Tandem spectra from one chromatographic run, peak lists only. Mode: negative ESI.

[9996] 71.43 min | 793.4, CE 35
| mass/charge | Relative intensity |
| ---: | ---: |
| 329.4 | 103 |
| 391.3 | 60 |
| 407.5 | 320 |
| 423.5 | 56 |
| 435.3 | 312 |
| 453.3 | 57 |
| 455.5 | 557 |
| 495.4 | 52 |
| 497.5 | 43 |
| 523.5 | 200 |
| 551.5 | 51 |
| 569.5 | 53 |
| 613.5 | 999 |
| 631.5 | 198 |
| 731.6 | 68 |
| 747.2 | 52 |
| 749.4 | 60 |
| 774.2 | 44 |

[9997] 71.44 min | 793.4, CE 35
| mass/charge | Relative intensity |
| ---: | ---: |
| 391.2 | 97 |
| 407.6 | 246 |
| 408.6 | 90 |
| 435.5 | 179 |
| 436.5 | 85 |
| 453.9 | 109 |
| 455.4 | 575 |
| 456.4 | 90 |
| 523.4 | 194 |
| 524.5 | 55 |
| 551.5 | 123 |
| 552.3 | 58 |
| 613.4 | 999 |
| 614.5 | 529 |
| 631.6 | 98 |
| 731.5 | 53 |
| 749.6 | 92 |
| 750.5 | 70 |

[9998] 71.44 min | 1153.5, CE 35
| mass/charge | Relative intensity |
| ---: | ---: |
| 523.3 | 185 |
| 600.4 | 118 |
| 721.2 | 361 |
| 764.3 | 450 |
| 831.6 | 349 |
| 895.5 | 392 |
| 998.2 | 124 |
| 1018.7 | 414 |
| 1067.8 | 829 |
| 1068.7 | 746 |
| 1069.4 | 221 |
| 1076.7 | 203 |
| 1106.6 | 269 |
| 1107.5 | 253 |
| 1108.5 | 999 |
| 1109.8 | 165 |
| 1122.0 | 505 |
| 1134.6 | 388 |

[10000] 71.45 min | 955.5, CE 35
| mass/charge | Relative intensity |
| ---: | ---: |
| 311.0 | 197 |
| 329.4 | 203 |
| 657.3 | 209 |
| 681.5 | 195 |
| 713.8 | 209 |
| 771.4 | 674 |
| 809.7 | 261 |
| 853.5 | 461 |
| 875.7 | 479 |
| 881.5 | 159 |
| 883.9 | 410 |
| 895.5 | 999 |
| 896.6 | 324 |
| 897.7 | 892 |
| 911.7 | 376 |
| 919.8 | 671 |
| 933.0 | 194 |
| 936.9 | 160 |

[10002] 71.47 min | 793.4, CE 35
| mass/charge | Relative intensity |
| ---: | ---: |
| 257.0 | 38 |
| 329.4 | 30 |
| 407.5 | 140 |
| 423.5 | 84 |
| 435.4 | 365 |
| 455.4 | 382 |
| 465.5 | 37 |
| 477.7 | 34 |
| 497.6 | 30 |
| 523.5 | 228 |
| 551.5 | 159 |
| 613.5 | 999 |
| 631.5 | 114 |
| 749.7 | 47 |

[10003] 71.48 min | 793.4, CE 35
| mass/charge | Relative intensity |
| ---: | ---: |
| 407.3 | 287 |
| 408.4 | 48 |
| 423.8 | 71 |
| 435.6 | 158 |
| 436.5 | 41 |
| 453.4 | 73 |
| 455.4 | 611 |
| 456.6 | 185 |
| 467.5 | 41 |
| 495.4 | 94 |
| 523.5 | 276 |
| 524.5 | 111 |
| 551.4 | 78 |
| 613.4 | 999 |
| 614.5 | 284 |
| 631.5 | 57 |
| 632.4 | 54 |
| 749.5 | 124 |

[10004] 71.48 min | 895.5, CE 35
| mass/charge | Relative intensity |
| ---: | ---: |
| 439.4 | 373 |
| 441.5 | 218 |
| 509.5 | 999 |
| 537.5 | 40 |
| 581.4 | 164 |
| 599.5 | 231 |
| 687.6 | 135 |
| 749.6 | 98 |
| 833.5 | 163 |
| 835.5 | 70 |
| 877.6 | 782 |

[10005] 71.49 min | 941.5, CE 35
| mass/charge | Relative intensity |
| ---: | ---: |
| 425.1 | 257 |
| 457.3 | 125 |
| 525.6 | 390 |
| 611.4 | 133 |
| 733.2 | 251 |
| 765.5 | 121 |
| 795.4 | 563 |
| 809.5 | 162 |
| 810.6 | 476 |
| 811.6 | 999 |
| 837.8 | 116 |
| 879.5 | 200 |
| 880.8 | 107 |
| 881.7 | 328 |
| 882.3 | 392 |
| 883.6 | 115 |
| 922.5 | 174 |
| 923.6 | 155 |

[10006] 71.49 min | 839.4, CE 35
| mass/charge | Relative intensity |
| ---: | ---: |
| 329.3 | 69 |
| 458.3 | 130 |
| 466.4 | 47 |
| 662.3 | 43 |
| 692.3 | 95 |
| 710.6 | 154 |
| 717.8 | 50 |
| 733.6 | 163 |
| 734.5 | 259 |
| 741.9 | 47 |
| 752.4 | 113 |
| 768.2 | 39 |
| 775.5 | 56 |
| 778.7 | 440 |
| 779.6 | 42 |
| 796.6 | 999 |
| 797.7 | 198 |
| 805.6 | 35 |

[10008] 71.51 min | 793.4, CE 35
| mass/charge | Relative intensity |
| ---: | ---: |
| 323.5 | 39 |
| 407.3 | 98 |
| 408.3 | 141 |
| 424.6 | 95 |
| 435.3 | 183 |
| 436.4 | 198 |
| 453.5 | 32 |
| 455.4 | 442 |
| 456.4 | 156 |
| 477.5 | 42 |
| 523.5 | 201 |
| 524.5 | 57 |
| 551.6 | 188 |
| 552.6 | 84 |
| 595.5 | 84 |
| 613.4 | 999 |
| 614.5 | 532 |
| 631.4 | 75 |

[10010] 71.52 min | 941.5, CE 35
| mass/charge | Relative intensity |
| ---: | ---: |
| 465.1 | 165 |
| 525.5 | 270 |
| 597.3 | 177 |
| 615.4 | 227 |
| 733.7 | 147 |
| 751.7 | 99 |
| 761.7 | 114 |
| 795.5 | 999 |
| 809.7 | 139 |
| 811.1 | 617 |
| 811.8 | 410 |
| 853.4 | 84 |
| 879.5 | 86 |
| 880.8 | 121 |
| 881.6 | 175 |
| 882.5 | 288 |
| 905.4 | 91 |
| 923.5 | 410 |

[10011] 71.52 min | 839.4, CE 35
| mass/charge | Relative intensity |
| ---: | ---: |
| 324.9 | 121 |
| 417.2 | 85 |
| 438.5 | 81 |
| 495.0 | 59 |
| 509.1 | 71 |
| 577.4 | 117 |
| 599.5 | 70 |
| 616.8 | 132 |
| 647.3 | 74 |
| 734.5 | 593 |
| 740.3 | 75 |
| 752.0 | 170 |
| 759.6 | 308 |
| 779.6 | 371 |
| 795.5 | 89 |
| 796.5 | 999 |
| 797.6 | 599 |
| 821.7 | 82 |

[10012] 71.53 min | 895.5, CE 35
| mass/charge | Relative intensity |
| ---: | ---: |
| 439.6 | 239 |
| 440.5 | 127 |
| 441.5 | 194 |
| 442.5 | 74 |
| 509.5 | 999 |
| 510.5 | 502 |
| 537.5 | 90 |
| 538.5 | 55 |
| 581.3 | 168 |
| 582.5 | 76 |
| 599.5 | 255 |
| 600.5 | 89 |
| 687.4 | 161 |
| 750.6 | 58 |
| 833.6 | 162 |
| 834.5 | 132 |
| 877.5 | 614 |
| 878.5 | 317 |

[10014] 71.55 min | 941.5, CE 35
| mass/charge | Relative intensity |
| ---: | ---: |
| 457.6 | 192 |
| 463.4 | 310 |
| 465.1 | 162 |
| 525.6 | 185 |
| 609.7 | 107 |
| 615.6 | 482 |
| 627.4 | 226 |
| 647.3 | 90 |
| 795.6 | 667 |
| 810.0 | 225 |
| 811.0 | 519 |
| 811.7 | 999 |
| 863.5 | 249 |
| 882.4 | 100 |
| 893.6 | 136 |
| 895.5 | 121 |
| 898.2 | 337 |
| 923.6 | 283 |

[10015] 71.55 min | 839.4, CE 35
| mass/charge | Relative intensity |
| ---: | ---: |
| 285.4 | 212 |
| 323.3 | 114 |
| 509.2 | 107 |
| 526.3 | 126 |
| 527.4 | 191 |
| 556.2 | 326 |
| 634.4 | 195 |
| 667.3 | 84 |
| 676.8 | 504 |
| 681.5 | 156 |
| 734.5 | 592 |
| 735.4 | 584 |
| 778.6 | 209 |
| 781.7 | 295 |
| 795.7 | 487 |
| 796.6 | 999 |
| 797.4 | 242 |
| 820.9 | 173 |

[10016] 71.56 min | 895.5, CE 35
| mass/charge | Relative intensity |
| ---: | ---: |
| 439.5 | 220 |
| 440.5 | 86 |
| 441.4 | 179 |
| 442.4 | 62 |
| 509.5 | 999 |
| 510.5 | 333 |
| 537.5 | 69 |
| 581.4 | 155 |
| 582.4 | 66 |
| 599.5 | 165 |
| 600.5 | 82 |
| 687.4 | 106 |
| 688.6 | 65 |
| 749.5 | 57 |
| 833.5 | 151 |
| 834.6 | 59 |
| 877.5 | 556 |
| 878.6 | 296 |

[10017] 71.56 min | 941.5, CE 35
| mass/charge | Relative intensity |
| ---: | ---: |
| 329.5 | 110 |
| 407.4 | 70 |
| 526.7 | 79 |
| 629.6 | 168 |
| 630.5 | 86 |
| 683.5 | 87 |
| 759.5 | 182 |
| 762.4 | 163 |
| 786.9 | 251 |
| 795.4 | 136 |
| 796.6 | 646 |
| 803.6 | 68 |
| 810.5 | 112 |
| 812.4 | 172 |
| 880.6 | 170 |
| 883.5 | 999 |
| 896.4 | 223 |
| 924.5 | 431 |

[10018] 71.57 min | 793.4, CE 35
| mass/charge | Relative intensity |
| ---: | ---: |
| 391.2 | 107 |
| 392.3 | 65 |
| 407.6 | 96 |
| 435.4 | 185 |
| 436.4 | 161 |
| 455.5 | 438 |
| 456.4 | 314 |
| 465.7 | 67 |
| 466.7 | 88 |
| 497.5 | 70 |
| 523.5 | 79 |
| 524.4 | 264 |
| 552.6 | 126 |
| 570.5 | 153 |
| 613.5 | 174 |
| 614.5 | 999 |
| 615.4 | 131 |
| 632.5 | 156 |

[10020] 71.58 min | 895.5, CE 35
| mass/charge | Relative intensity |
| ---: | ---: |
| 439.4 | 250 |
| 440.5 | 76 |
| 441.5 | 202 |
| 442.5 | 59 |
| 509.5 | 999 |
| 510.5 | 366 |
| 537.6 | 40 |
| 581.4 | 165 |
| 582.4 | 42 |
| 599.5 | 176 |
| 600.6 | 60 |
| 687.4 | 156 |
| 688.5 | 66 |
| 749.6 | 84 |
| 833.5 | 145 |
| 834.5 | 74 |
| 877.5 | 563 |
| 878.6 | 326 |

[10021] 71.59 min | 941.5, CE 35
| mass/charge | Relative intensity |
| ---: | ---: |
| 425.2 | 79 |
| 458.5 | 95 |
| 559.8 | 77 |
| 616.5 | 217 |
| 640.8 | 343 |
| 759.7 | 83 |
| 780.7 | 158 |
| 791.5 | 72 |
| 794.9 | 86 |
| 796.6 | 380 |
| 812.4 | 247 |
| 824.3 | 86 |
| 880.5 | 286 |
| 883.5 | 999 |
| 896.5 | 131 |
| 898.5 | 137 |
| 923.3 | 138 |
| 924.7 | 666 |

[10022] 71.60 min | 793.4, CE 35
| mass/charge | Relative intensity |
| ---: | ---: |
| 391.3 | 125 |
| 407.4 | 95 |
| 408.3 | 113 |
| 424.5 | 112 |
| 435.5 | 220 |
| 436.5 | 214 |
| 455.6 | 184 |
| 456.4 | 262 |
| 457.4 | 127 |
| 465.5 | 65 |
| 524.4 | 209 |
| 525.4 | 49 |
| 552.4 | 54 |
| 613.5 | 183 |
| 614.6 | 999 |
| 615.5 | 337 |
| 632.6 | 99 |
| 633.5 | 138 |

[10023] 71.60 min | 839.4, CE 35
| mass/charge | Relative intensity |
| ---: | ---: |
| 298.3 | 233 |
| 368.5 | 65 |
| 509.0 | 135 |
| 560.2 | 62 |
| 577.2 | 185 |
| 624.3 | 146 |
| 628.4 | 191 |
| 635.7 | 182 |
| 735.8 | 83 |
| 777.6 | 97 |
| 779.9 | 541 |
| 780.8 | 309 |
| 781.4 | 62 |
| 784.7 | 223 |
| 797.5 | 999 |
| 821.3 | 78 |

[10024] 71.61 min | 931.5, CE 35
| mass/charge | Relative intensity |
| ---: | ---: |
| 831.8 | 68 |
| 849.5 | 34 |
| 850.6 | 116 |
| 851.6 | 305 |
| 895.5 | 999 |

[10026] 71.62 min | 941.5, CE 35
| mass/charge | Relative intensity |
| ---: | ---: |
| 438.4 | 197 |
| 465.1 | 152 |
| 488.2 | 194 |
| 526.2 | 179 |
| 616.3 | 310 |
| 628.4 | 109 |
| 646.7 | 110 |
| 734.5 | 161 |
| 763.9 | 204 |
| 779.8 | 102 |
| 796.6 | 586 |
| 812.4 | 130 |
| 822.8 | 169 |
| 854.7 | 278 |
| 880.7 | 422 |
| 883.4 | 999 |
| 898.3 | 134 |
| 924.7 | 766 |

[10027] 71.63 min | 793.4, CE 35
| mass/charge | Relative intensity |
| ---: | ---: |
| 391.2 | 65 |
| 392.5 | 57 |
| 407.5 | 102 |
| 408.4 | 213 |
| 435.3 | 73 |
| 436.5 | 140 |
| 437.4 | 65 |
| 455.6 | 120 |
| 456.5 | 425 |
| 457.4 | 94 |
| 495.7 | 57 |
| 524.4 | 217 |
| 552.2 | 89 |
| 597.6 | 70 |
| 613.5 | 218 |
| 614.4 | 999 |
| 615.4 | 312 |
| 632.5 | 103 |

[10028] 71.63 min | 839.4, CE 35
| mass/charge | Relative intensity |
| ---: | ---: |
| 269.4 | 204 |
| 279.3 | 270 |
| 355.3 | 298 |
| 391.3 | 154 |
| 448.7 | 321 |
| 466.4 | 173 |
| 577.3 | 316 |
| 734.1 | 278 |
| 740.4 | 96 |
| 759.9 | 233 |
| 776.9 | 216 |
| 780.5 | 448 |
| 781.8 | 195 |
| 795.7 | 232 |
| 796.9 | 240 |
| 802.7 | 152 |
| 810.0 | 999 |
| 822.3 | 351 |

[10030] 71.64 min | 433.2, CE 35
| mass/charge | Relative intensity |
| ---: | ---: |
| 293.3 | 171 |
| 305.3 | 48 |
| 357.4 | 67 |
| 367.3 | 197 |
| 375.4 | 56 |
| 415.3 | 999 |

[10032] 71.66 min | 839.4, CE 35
| mass/charge | Relative intensity |
| ---: | ---: |
| 306.2 | 111 |
| 435.1 | 172 |
| 440.7 | 148 |
| 457.6 | 321 |
| 459.7 | 515 |
| 559.5 | 905 |
| 577.6 | 999 |
| 649.4 | 138 |
| 660.4 | 90 |
| 734.1 | 186 |
| 760.2 | 235 |
| 772.5 | 349 |
| 778.4 | 90 |
| 779.3 | 200 |
| 780.7 | 437 |
| 781.4 | 588 |
| 797.6 | 597 |
| 802.5 | 358 |

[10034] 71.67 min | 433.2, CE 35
| mass/charge | Relative intensity |
| ---: | ---: |
| 293.3 | 140 |
| 305.2 | 57 |
| 357.2 | 60 |
| 367.3 | 151 |
| 375.3 | 58 |
| 415.4 | 999 |

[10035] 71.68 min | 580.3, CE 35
| mass/charge | Relative intensity |
| ---: | ---: |
| 520.3 | 999 |

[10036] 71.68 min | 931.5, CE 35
| mass/charge | Relative intensity |
| ---: | ---: |
| 833.4 | 46 |
| 850.3 | 151 |
| 851.4 | 253 |
| 895.6 | 999 |
| 912.8 | 43 |

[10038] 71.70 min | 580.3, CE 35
| mass/charge | Relative intensity |
| ---: | ---: |
| 520.4 | 999 |

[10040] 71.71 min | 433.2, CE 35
| mass/charge | Relative intensity |
| ---: | ---: |
| 293.3 | 155 |
| 305.2 | 56 |
| 357.3 | 61 |
| 367.3 | 168 |
| 375.3 | 50 |
| 415.3 | 999 |

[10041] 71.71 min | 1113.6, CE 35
| mass/charge | Relative intensity |
| ---: | ---: |
| 794.5 | 218 |
| 819.7 | 153 |
| 847.5 | 390 |
| 849.4 | 176 |
| 961.6 | 246 |
| 977.6 | 227 |
| 1017.3 | 55 |
| 1039.7 | 999 |
| 1068.3 | 88 |
| 1077.5 | 449 |
| 1096.3 | 397 |

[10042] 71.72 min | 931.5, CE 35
| mass/charge | Relative intensity |
| ---: | ---: |
| 849.5 | 42 |
| 850.5 | 107 |
| 851.5 | 293 |
| 895.6 | 999 |

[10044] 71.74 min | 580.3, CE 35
| mass/charge | Relative intensity |
| ---: | ---: |
| 520.3 | 999 |

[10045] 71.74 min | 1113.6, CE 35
| mass/charge | Relative intensity |
| ---: | ---: |
| 415.5 | 742 |
| 539.3 | 249 |
| 895.7 | 935 |
| 919.8 | 249 |
| 933.2 | 999 |
| 1037.6 | 390 |

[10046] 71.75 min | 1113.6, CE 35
| mass/charge | Relative intensity |
| ---: | ---: |
| 887.4 | 251 |
| 899.1 | 843 |
| 910.6 | 275 |
| 941.8 | 394 |
| 982.7 | 999 |
| 1052.9 | 335 |
| 1084.4 | 274 |

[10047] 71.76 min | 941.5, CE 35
| mass/charge | Relative intensity |
| ---: | ---: |
| 296.0 | 70 |
| 428.3 | 62 |
| 763.7 | 65 |
| 781.4 | 119 |
| 795.4 | 67 |
| 796.4 | 137 |
| 798.5 | 179 |
| 827.1 | 81 |
| 863.9 | 60 |
| 872.5 | 157 |
| 879.3 | 112 |
| 884.5 | 999 |
| 885.6 | 62 |
| 893.3 | 103 |
| 914.5 | 172 |
| 921.5 | 144 |
| 923.5 | 200 |
| 925.4 | 445 |

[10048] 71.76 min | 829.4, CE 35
| mass/charge | Relative intensity |
| ---: | ---: |
| 296.6 | 626 |
| 419.5 | 151 |
| 454.4 | 291 |
| 456.4 | 252 |
| 497.4 | 188 |
| 518.7 | 249 |
| 520.8 | 182 |
| 572.7 | 170 |
| 647.3 | 284 |
| 664.2 | 999 |
| 769.1 | 263 |
| 773.3 | 223 |
| 783.7 | 478 |
| 786.3 | 522 |
| 793.9 | 499 |
| 796.2 | 258 |
| 807.6 | 150 |
| 810.5 | 450 |

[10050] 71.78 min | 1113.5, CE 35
| mass/charge | Relative intensity |
| ---: | ---: |
| 649.6 | 329 |
| 735.5 | 384 |
| 793.4 | 515 |
| 864.7 | 302 |
| 1053.2 | 999 |

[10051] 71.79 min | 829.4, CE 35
| mass/charge | Relative intensity |
| ---: | ---: |
| 293.6 | 526 |
| 449.3 | 308 |
| 471.5 | 189 |
| 498.2 | 384 |
| 527.4 | 601 |
| 529.5 | 130 |
| 549.3 | 246 |
| 628.1 | 250 |
| 663.4 | 116 |
| 665.6 | 336 |
| 704.8 | 243 |
| 705.5 | 166 |
| 730.6 | 460 |
| 744.9 | 101 |
| 749.6 | 451 |
| 770.7 | 165 |
| 785.3 | 999 |
| 811.5 | 673 |

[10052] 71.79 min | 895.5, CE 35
| mass/charge | Relative intensity |
| ---: | ---: |
| 439.4 | 117 |
| 440.5 | 124 |
| 441.5 | 106 |
| 442.4 | 165 |
| 509.5 | 554 |
| 510.5 | 999 |
| 511.5 | 345 |
| 582.5 | 212 |
| 599.6 | 91 |
| 600.5 | 117 |
| 601.5 | 66 |
| 688.4 | 87 |
| 750.6 | 113 |
| 834.6 | 104 |
| 835.6 | 128 |
| 837.6 | 67 |
| 878.5 | 637 |
| 879.6 | 508 |

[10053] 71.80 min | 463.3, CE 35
| mass/charge | Relative intensity |
| ---: | ---: |
| 136.0 | 35 |
| 137.0 | 43 |
| 144.1 | 73 |
| 145.9 | 205 |
| 153.3 | 54 |
| 154.1 | 999 |
| 164.1 | 319 |
| 190.0 | 42 |
| 208.0 | 217 |
| 254.2 | 169 |
| 325.7 | 70 |
| 326.4 | 484 |
| 365.3 | 97 |
| 405.1 | 94 |
| 419.3 | 127 |
| 427.2 | 95 |
| 428.3 | 54 |
| 445.5 | 94 |

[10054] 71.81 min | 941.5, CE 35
| mass/charge | Relative intensity |
| ---: | ---: |
| 313.3 | 263 |
| 412.0 | 90 |
| 418.3 | 94 |
| 494.8 | 272 |
| 612.2 | 317 |
| 666.4 | 110 |
| 741.3 | 874 |
| 759.9 | 272 |
| 791.5 | 133 |
| 798.8 | 88 |
| 863.7 | 95 |
| 871.5 | 369 |
| 883.7 | 192 |
| 884.6 | 999 |
| 895.9 | 246 |
| 899.3 | 220 |
| 907.7 | 194 |
| 925.5 | 243 |

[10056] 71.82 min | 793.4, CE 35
| mass/charge | Relative intensity |
| ---: | ---: |
| 319.3 | 66 |
| 391.5 | 45 |
| 407.5 | 114 |
| 435.5 | 210 |
| 455.5 | 483 |
| 523.5 | 105 |
| 551.5 | 38 |
| 613.4 | 999 |
| 631.4 | 44 |

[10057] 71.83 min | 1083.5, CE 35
| mass/charge | Relative intensity |
| ---: | ---: |
| 792.3 | 334 |
| 953.6 | 999 |
| 955.4 | 234 |
| 1066.1 | 391 |

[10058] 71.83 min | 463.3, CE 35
| mass/charge | Relative intensity |
| ---: | ---: |
| 144.1 | 66 |
| 146.0 | 266 |
| 154.0 | 999 |
| 164.1 | 426 |
| 190.0 | 45 |
| 207.9 | 184 |
| 254.3 | 110 |
| 326.3 | 671 |
| 339.3 | 36 |
| 365.4 | 61 |
| 401.3 | 66 |
| 405.2 | 120 |
| 419.4 | 140 |
| 427.1 | 72 |
| 428.2 | 61 |
| 445.4 | 44 |

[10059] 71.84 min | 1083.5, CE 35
| mass/charge | Relative intensity |
| ---: | ---: |
| 654.5 | 673 |
| 695.2 | 451 |
| 776.8 | 948 |
| 920.6 | 385 |
| 1043.6 | 559 |
| 1048.5 | 498 |
| 1051.8 | 999 |

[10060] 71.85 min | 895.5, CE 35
| mass/charge | Relative intensity |
| ---: | ---: |
| 439.5 | 188 |
| 440.5 | 147 |
| 441.4 | 107 |
| 442.5 | 94 |
| 509.5 | 455 |
| 510.5 | 999 |
| 511.5 | 328 |
| 538.4 | 46 |
| 581.6 | 94 |
| 582.4 | 145 |
| 599.6 | 69 |
| 600.5 | 153 |
| 688.6 | 101 |
| 750.4 | 131 |
| 834.7 | 95 |
| 837.5 | 74 |
| 878.5 | 706 |
| 879.6 | 335 |

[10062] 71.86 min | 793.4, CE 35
| mass/charge | Relative intensity |
| ---: | ---: |
| 337.2 | 71 |
| 391.3 | 38 |
| 407.5 | 244 |
| 409.3 | 33 |
| 423.4 | 62 |
| 435.4 | 120 |
| 453.4 | 37 |
| 455.5 | 337 |
| 465.6 | 39 |
| 495.5 | 36 |
| 523.5 | 256 |
| 569.3 | 41 |
| 613.5 | 999 |
| 631.5 | 156 |

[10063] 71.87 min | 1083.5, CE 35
| mass/charge | Relative intensity |
| ---: | ---: |
| 795.4 | 80 |
| 921.8 | 163 |
| 951.4 | 469 |
| 953.4 | 999 |
| 960.3 | 52 |
| 1023.6 | 364 |
| 1025.6 | 260 |
| 1043.5 | 149 |
| 1045.4 | 112 |
| 1065.5 | 48 |

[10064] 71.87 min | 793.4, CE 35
| mass/charge | Relative intensity |
| ---: | ---: |
| 391.4 | 73 |
| 407.3 | 41 |
| 424.5 | 64 |
| 435.4 | 455 |
| 453.5 | 60 |
| 455.4 | 703 |
| 456.5 | 172 |
| 478.5 | 50 |
| 507.6 | 37 |
| 514.1 | 45 |
| 523.5 | 244 |
| 524.4 | 123 |
| 551.4 | 178 |
| 595.5 | 141 |
| 613.5 | 999 |
| 614.5 | 279 |
| 631.3 | 46 |
| 749.3 | 71 |

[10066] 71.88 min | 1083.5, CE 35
| mass/charge | Relative intensity |
| ---: | ---: |
| 514.4 | 138 |
| 699.7 | 390 |
| 760.5 | 461 |
| 793.7 | 999 |
| 920.7 | 215 |
| 923.4 | 395 |
| 950.5 | 250 |
| 953.2 | 434 |
| 954.9 | 147 |
| 970.4 | 293 |
| 983.4 | 242 |
| 996.8 | 78 |
| 1016.9 | 875 |
| 1041.7 | 156 |
| 1047.9 | 233 |
| 1054.5 | 318 |
| 1065.5 | 232 |
| 1069.7 | 206 |

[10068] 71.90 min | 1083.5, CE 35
| mass/charge | Relative intensity |
| ---: | ---: |
| 652.2 | 286 |
| 783.7 | 170 |
| 793.8 | 354 |
| 903.4 | 217 |
| 943.7 | 999 |
| 952.9 | 118 |
| 953.6 | 820 |
| 990.6 | 271 |
| 1009.7 | 602 |
| 1021.8 | 320 |
| 1024.3 | 110 |
| 1038.0 | 444 |
| 1047.4 | 233 |
| 1065.5 | 937 |

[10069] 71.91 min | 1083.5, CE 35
| mass/charge | Relative intensity |
| ---: | ---: |
| 651.3 | 886 |
| 724.1 | 251 |
| 954.2 | 775 |
| 984.7 | 340 |
| 1017.8 | 620 |
| 1049.1 | 336 |
| 1066.6 | 999 |

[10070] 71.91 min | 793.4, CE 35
| mass/charge | Relative intensity |
| ---: | ---: |
| 255.4 | 37 |
| 373.4 | 36 |
| 407.4 | 307 |
| 423.6 | 31 |
| 435.6 | 131 |
| 455.4 | 427 |
| 505.6 | 32 |
| 523.5 | 228 |
| 613.5 | 999 |
| 631.5 | 127 |

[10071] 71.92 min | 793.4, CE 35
| mass/charge | Relative intensity |
| ---: | ---: |
| 407.5 | 149 |
| 408.5 | 63 |
| 435.5 | 196 |
| 436.6 | 55 |
| 455.4 | 296 |
| 456.4 | 105 |
| 465.7 | 36 |
| 477.3 | 31 |
| 495.3 | 31 |
| 523.6 | 84 |
| 524.6 | 68 |
| 551.4 | 73 |
| 552.5 | 33 |
| 613.4 | 999 |
| 614.6 | 160 |
| 631.4 | 84 |
| 731.5 | 39 |
| 749.5 | 32 |

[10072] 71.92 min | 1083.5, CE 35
| mass/charge | Relative intensity |
| ---: | ---: |
| 307.4 | 33 |
| 340.2 | 80 |
| 637.6 | 183 |
| 793.5 | 107 |
| 905.8 | 63 |
| 920.2 | 77 |
| 923.7 | 63 |
| 945.6 | 36 |
| 955.5 | 999 |
| 969.4 | 181 |
| 981.0 | 207 |
| 989.1 | 167 |
| 995.9 | 223 |
| 1001.5 | 92 |
| 1005.5 | 51 |
| 1046.7 | 90 |
| 1067.6 | 124 |

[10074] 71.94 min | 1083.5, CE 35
| mass/charge | Relative intensity |
| ---: | ---: |
| 531.5 | 171 |
| 700.4 | 141 |
| 758.6 | 151 |
| 905.4 | 32 |
| 912.6 | 145 |
| 922.4 | 42 |
| 955.3 | 999 |
| 956.0 | 115 |
| 969.7 | 99 |
| 981.3 | 35 |
| 987.3 | 52 |
| 995.7 | 90 |
| 1024.6 | 36 |
| 1065.9 | 253 |
| 1067.5 | 248 |

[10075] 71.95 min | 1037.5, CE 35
| mass/charge | Relative intensity |
| ---: | ---: |
| 437.5 | 58 |
| 457.4 | 113 |
| 553.4 | 77 |
| 583.5 | 173 |
| 651.6 | 143 |
| 653.6 | 34 |
| 703.5 | 261 |
| 723.5 | 35 |
| 741.6 | 455 |
| 829.5 | 103 |
| 849.5 | 418 |
| 873.3 | 35 |
| 891.5 | 78 |
| 911.6 | 73 |
| 937.5 | 999 |
| 993.4 | 36 |
| 995.4 | 109 |
| 1019.5 | 641 |

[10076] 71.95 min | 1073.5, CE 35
| mass/charge | Relative intensity |
| ---: | ---: |
| 809.9 | 190 |
| 844.2 | 46 |
| 894.0 | 167 |
| 910.6 | 111 |
| 911.8 | 90 |
| 989.3 | 278 |
| 1013.5 | 222 |
| 1029.5 | 213 |
| 1037.5 | 999 |
| 1039.6 | 198 |
| 1055.4 | 85 |

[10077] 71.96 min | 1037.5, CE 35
| mass/charge | Relative intensity |
| ---: | ---: |
| 457.3 | 309 |
| 583.4 | 89 |
| 651.6 | 222 |
| 652.6 | 151 |
| 703.5 | 309 |
| 723.5 | 142 |
| 741.4 | 717 |
| 742.5 | 253 |
| 849.6 | 447 |
| 850.6 | 306 |
| 891.8 | 163 |
| 911.5 | 145 |
| 912.6 | 208 |
| 937.5 | 970 |
| 938.5 | 908 |
| 995.4 | 109 |
| 1019.5 | 999 |
| 1020.5 | 552 |

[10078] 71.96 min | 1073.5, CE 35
| mass/charge | Relative intensity |
| ---: | ---: |
| 767.4 | 137 |
| 781.3 | 279 |
| 873.6 | 373 |
| 891.6 | 608 |
| 911.6 | 78 |
| 950.5 | 78 |
| 984.4 | 156 |
| 1004.0 | 63 |
| 1015.6 | 999 |
| 1037.5 | 480 |
| 1038.6 | 356 |
| 1052.7 | 700 |
| 1056.3 | 181 |

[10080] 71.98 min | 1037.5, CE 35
| mass/charge | Relative intensity |
| ---: | ---: |
| 437.3 | 83 |
| 457.5 | 254 |
| 535.7 | 47 |
| 563.7 | 46 |
| 579.6 | 72 |
| 583.5 | 158 |
| 651.6 | 269 |
| 703.4 | 177 |
| 723.4 | 70 |
| 741.6 | 755 |
| 759.4 | 38 |
| 849.5 | 541 |
| 873.7 | 52 |
| 891.5 | 184 |
| 911.3 | 172 |
| 937.6 | 999 |
| 975.5 | 61 |
| 1019.5 | 925 |

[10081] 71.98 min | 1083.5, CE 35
| mass/charge | Relative intensity |
| ---: | ---: |
| 629.7 | 67 |
| 807.8 | 33 |
| 859.7 | 89 |
| 935.4 | 31 |
| 955.5 | 999 |
| 956.2 | 81 |
| 986.3 | 42 |
| 995.7 | 79 |
| 1067.8 | 136 |

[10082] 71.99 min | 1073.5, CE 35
| mass/charge | Relative intensity |
| ---: | ---: |
| 615.6 | 114 |
| 666.4 | 999 |
| 833.6 | 94 |
| 883.6 | 253 |
| 927.5 | 291 |
| 1014.6 | 301 |

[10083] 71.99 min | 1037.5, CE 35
| mass/charge | Relative intensity |
| ---: | ---: |
| 583.4 | 129 |
| 584.5 | 259 |
| 651.5 | 164 |
| 652.4 | 240 |
| 703.5 | 359 |
| 704.5 | 146 |
| 721.6 | 128 |
| 724.5 | 191 |
| 741.4 | 498 |
| 742.5 | 654 |
| 849.5 | 366 |
| 850.5 | 360 |
| 891.6 | 126 |
| 892.7 | 117 |
| 937.6 | 999 |
| 938.7 | 800 |
| 1019.4 | 974 |
| 1020.5 | 503 |

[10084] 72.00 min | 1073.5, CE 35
| mass/charge | Relative intensity |
| ---: | ---: |
| 801.6 | 113 |
| 891.6 | 322 |
| 993.6 | 504 |
| 1015.7 | 999 |
| 1038.7 | 379 |

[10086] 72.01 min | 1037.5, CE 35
| mass/charge | Relative intensity |
| ---: | ---: |
| 437.2 | 49 |
| 457.4 | 132 |
| 563.5 | 91 |
| 583.6 | 79 |
| 651.6 | 122 |
| 653.5 | 42 |
| 679.5 | 33 |
| 703.5 | 175 |
| 721.3 | 65 |
| 723.5 | 49 |
| 741.6 | 616 |
| 849.5 | 328 |
| 873.7 | 66 |
| 891.6 | 103 |
| 911.6 | 59 |
| 919.6 | 58 |
| 937.6 | 999 |
| 1019.5 | 840 |

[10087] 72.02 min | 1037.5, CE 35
| mass/charge | Relative intensity |
| ---: | ---: |
| 457.5 | 141 |
| 651.4 | 283 |
| 652.4 | 154 |
| 703.5 | 457 |
| 704.6 | 200 |
| 723.5 | 254 |
| 724.4 | 137 |
| 741.5 | 783 |
| 742.5 | 686 |
| 849.6 | 399 |
| 850.5 | 512 |
| 891.4 | 238 |
| 911.7 | 154 |
| 912.6 | 202 |
| 937.6 | 936 |
| 938.6 | 955 |
| 1019.4 | 843 |
| 1020.6 | 999 |

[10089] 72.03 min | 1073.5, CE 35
| mass/charge | Relative intensity |
| ---: | ---: |
| 1001.8 | 999 |
| 1015.6 | 872 |
| 1038.6 | 758 |

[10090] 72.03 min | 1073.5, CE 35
| mass/charge | Relative intensity |
| ---: | ---: |
| 653.5 | 67 |
| 721.6 | 45 |
| 779.4 | 999 |
| 865.6 | 110 |
| 879.5 | 40 |
| 905.6 | 55 |
| 923.7 | 149 |
| 929.1 | 138 |
| 929.7 | 117 |
| 949.7 | 33 |
| 975.6 | 86 |
| 986.9 | 59 |
| 1011.5 | 53 |
| 1015.5 | 80 |
| 1037.6 | 42 |
| 1038.6 | 91 |
| 1039.5 | 138 |

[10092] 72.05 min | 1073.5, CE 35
| mass/charge | Relative intensity |
| ---: | ---: |
| 490.8 | 45 |
| 779.4 | 999 |
| 929.5 | 187 |
| 1015.8 | 102 |

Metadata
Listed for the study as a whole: food metagenome, blank sample
Acquired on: LTQ-FT (Thermo Fisher Scientific)
Run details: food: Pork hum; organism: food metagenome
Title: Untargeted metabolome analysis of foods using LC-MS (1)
